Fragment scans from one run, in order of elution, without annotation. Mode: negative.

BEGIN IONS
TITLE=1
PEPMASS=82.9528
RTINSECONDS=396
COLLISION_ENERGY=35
66.9579 5
82.9528 100
END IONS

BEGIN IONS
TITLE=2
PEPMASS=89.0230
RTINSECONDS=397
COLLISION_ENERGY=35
62.0857 1
71.0126 3
73.1034 1
81.1132 1
87.0075 2
89.0231 100
END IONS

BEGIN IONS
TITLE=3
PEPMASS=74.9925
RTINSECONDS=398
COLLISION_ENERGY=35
59.9660 5
67.0527 1
69.3101 1
74.9925 100
END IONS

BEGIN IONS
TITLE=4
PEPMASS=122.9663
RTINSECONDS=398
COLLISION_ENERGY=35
56.9946 82
59.9840 29
60.9918 21
63.9456 22
65.0133 17
81.0445 100
82.0286 33
91.9106 17
END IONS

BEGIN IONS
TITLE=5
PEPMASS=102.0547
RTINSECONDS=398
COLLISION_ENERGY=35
59.0824 4
61.9871 43
73.0282 66
86.9950 4
90.9811 4
102.0547 100
END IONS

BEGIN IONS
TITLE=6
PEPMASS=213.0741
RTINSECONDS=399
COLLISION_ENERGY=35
63.9612 10
64.9690 21
65.9684 1
92.0493 3
93.0526 3
136.0428 3
137.0462 2
141.0005 3
142.0041 4
147.0998 7
148.1122 2
149.1155 13
157.0151 2
213.0780 100
END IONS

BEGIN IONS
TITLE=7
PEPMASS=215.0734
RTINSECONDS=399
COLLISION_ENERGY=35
65.9570 10
66.9648 22
92.0493 2
93.0526 4
138.0384 2
139.0418 2
142.9963 3
143.9997 5
144.0079 4
147.0997 7
149.1155 14
158.0075 1
159.0107 2
215.0735 100
END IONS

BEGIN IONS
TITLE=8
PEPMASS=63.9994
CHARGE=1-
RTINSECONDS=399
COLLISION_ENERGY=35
63.9612 3
63.9913 100
63.9994 30
END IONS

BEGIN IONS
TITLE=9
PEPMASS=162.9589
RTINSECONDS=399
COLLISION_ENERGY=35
56.9945 100
59.0126 3
61.9871 4
80.0104 3
82.0399 4
100.9843 2
101.0232 3
118.9915 3
121.0507 12
122.9664 36
136.0506 4
140.9771 30
162.9592 7
END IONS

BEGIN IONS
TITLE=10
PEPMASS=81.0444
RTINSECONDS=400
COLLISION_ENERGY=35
64.0180 6
65.0132 21
81.0445 100
END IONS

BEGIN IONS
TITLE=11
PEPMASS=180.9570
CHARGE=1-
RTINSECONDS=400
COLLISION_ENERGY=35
74.9925 100
78.9578 4
95.9748 5
140.9645 47
158.9752 18
180.9572 2
END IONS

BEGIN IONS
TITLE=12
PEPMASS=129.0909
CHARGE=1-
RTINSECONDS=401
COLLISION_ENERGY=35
65.0133 20
115.8489 19
129.0906 100
END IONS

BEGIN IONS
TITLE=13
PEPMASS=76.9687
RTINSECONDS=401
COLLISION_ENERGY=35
59.9660 3
59.9840 2
76.9688 100
END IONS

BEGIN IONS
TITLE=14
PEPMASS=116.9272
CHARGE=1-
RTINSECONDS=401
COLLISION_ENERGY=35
73.0284 1
90.0085 1
99.9246 19
116.9273 100
END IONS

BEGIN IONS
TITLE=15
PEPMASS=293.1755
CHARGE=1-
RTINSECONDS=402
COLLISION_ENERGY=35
61.9871 6
71.0126 7
79.9560 3
192.1148 5
193.1588 3
194.1619 3
219.0780 6
220.1464 47
221.1542 100
236.1050 78
293.1774 27
END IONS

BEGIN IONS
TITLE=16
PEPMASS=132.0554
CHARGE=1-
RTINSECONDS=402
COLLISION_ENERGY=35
55.0349 6
65.0132 13
67.0290 84
77.0133 12
81.0445 19
91.0289 96
105.0447 31
132.0556 100
END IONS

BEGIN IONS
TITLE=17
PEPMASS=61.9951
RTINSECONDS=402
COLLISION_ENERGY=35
61.9872 100
61.9952 28
END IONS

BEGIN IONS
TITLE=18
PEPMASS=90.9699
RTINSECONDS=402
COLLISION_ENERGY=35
50.0024 30
59.0126 9
59.9660 7
64.0180 5
65.0133 5
74.9895 61
75.9609 9
82.9670 3
90.9701 100
END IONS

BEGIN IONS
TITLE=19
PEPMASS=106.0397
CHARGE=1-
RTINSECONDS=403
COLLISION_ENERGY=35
59.9952 8
64.0180 10
64.0751 1
65.0132 14
70.8886 1
79.0287 1
106.0398 100
END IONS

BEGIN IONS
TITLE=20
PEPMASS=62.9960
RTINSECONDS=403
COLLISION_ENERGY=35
60.9918 1
62.9961 100
END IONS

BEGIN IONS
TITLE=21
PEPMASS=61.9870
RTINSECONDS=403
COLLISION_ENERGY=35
61.9871 100
61.9951 29
END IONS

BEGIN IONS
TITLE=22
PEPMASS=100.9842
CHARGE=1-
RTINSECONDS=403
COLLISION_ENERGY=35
56.9945 100
58.0286 33
60.9918 45
71.9650 16
74.9925 51
77.9623 20
END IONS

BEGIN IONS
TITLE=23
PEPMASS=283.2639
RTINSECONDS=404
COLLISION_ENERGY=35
283.2641 100
END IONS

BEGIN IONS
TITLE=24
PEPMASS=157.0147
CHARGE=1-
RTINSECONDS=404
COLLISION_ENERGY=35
65.0133 3
74.9926 8
78.9720 5
79.9799 6
90.9701 53
92.0493 14
93.0527 54
93.9592 2
113.0596 2
115.0291 2
116.9273 2
130.0400 7
134.9720 2
157.0152 100
END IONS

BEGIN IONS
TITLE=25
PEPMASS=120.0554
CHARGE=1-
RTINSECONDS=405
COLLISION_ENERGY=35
53.0306 4
61.9871 17
65.9973 5
79.0289 6
103.9187 4
107.1360 5
120.0555 100
END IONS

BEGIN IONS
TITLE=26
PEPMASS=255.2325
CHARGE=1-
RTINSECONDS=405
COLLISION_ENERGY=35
255.2326 100
END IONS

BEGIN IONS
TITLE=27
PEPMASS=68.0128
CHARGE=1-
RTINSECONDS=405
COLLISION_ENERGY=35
50.0024 30
50.3609 3
55.2487 2
57.5883 2
63.3609 2
68.0129 100
END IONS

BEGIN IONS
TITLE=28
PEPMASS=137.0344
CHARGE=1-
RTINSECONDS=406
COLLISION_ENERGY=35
64.0309 34
65.9973 85
93.0333 48
93.0444 41
137.0346 100
END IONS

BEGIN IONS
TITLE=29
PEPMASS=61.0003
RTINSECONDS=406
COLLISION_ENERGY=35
60.9918 100
END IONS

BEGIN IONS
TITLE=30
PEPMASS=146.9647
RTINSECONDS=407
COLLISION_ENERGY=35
61.9871 100
END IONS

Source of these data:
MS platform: Q Exactive
Study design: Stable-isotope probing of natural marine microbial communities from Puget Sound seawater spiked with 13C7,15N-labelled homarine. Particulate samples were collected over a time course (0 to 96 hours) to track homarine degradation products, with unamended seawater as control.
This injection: method: HILIC negative mode DDA; run type: blank
Dataset: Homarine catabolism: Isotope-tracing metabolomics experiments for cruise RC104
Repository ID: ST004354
